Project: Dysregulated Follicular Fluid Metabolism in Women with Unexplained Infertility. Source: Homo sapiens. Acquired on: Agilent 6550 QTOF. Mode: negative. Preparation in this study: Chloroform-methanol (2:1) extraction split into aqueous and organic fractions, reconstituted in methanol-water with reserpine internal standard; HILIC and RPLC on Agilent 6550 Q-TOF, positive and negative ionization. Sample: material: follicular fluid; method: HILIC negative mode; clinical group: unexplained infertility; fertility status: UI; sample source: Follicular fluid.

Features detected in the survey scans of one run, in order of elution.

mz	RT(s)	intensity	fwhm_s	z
653.2711	392	1.3e4	53	-
178.9781	392	1.2e3	70	-
184.8757	399	1.6e3	153	-
219.8446	401	1.4e4	153	-
193.0860	403	2.9e3	49	-
257.8183	404	1.0e4	147	-
220.8449	404	1.4e3	79	-
205.8395	404	1.2e3	23	-
259.8153	413	3.8e3	160	-
160.8414	419	4.2e4	529	-
223.8387	428	2.1e3	149	-
203.7991	428	1.3e3	73	-
162.8385	433	3.8e4	533	-
161.8431	433	1.6e3	201	-
220.8444	437	1.2e3	47	-
198.9539	438	1.1e3	78	-
258.9207	438	1.1e3	45	-
166.8326	439	1.7e3	211	-
164.8354	443	1.2e4	340	-
194.0819	443	1.6e3	82	-
293.1752	451	2.3e3	58	1
217.8502	454	1.1e3	32	-
248.9738	463	1.6e3	41	-
196.8110	470	2.0e3	14	-
196.8108	490	2.0e3	95	-
221.1172	492	1.6e3	110	-
189.0394	493	1.8e3	22	-
179.8398	494	1.4e3	133	-
277.8208	503	1.6e3	105	-
275.8235	508	4.3e3	132	-
345.0789	508	3.8e3	26	1
249.9618	508	1.2e3	12	-
129.0549	514	1.1e4	108	1
273.8264	514	4.6e3	125	-
277.1799	514	1.2e3	65	-
362.9401	523	8.0e3	84	-
364.9391	525	1.4e3	89	-
363.9423	528	1.9e3	70	-
498.9151	530	3.4e3	71	1
520.9096	530	2.6e3	61	-
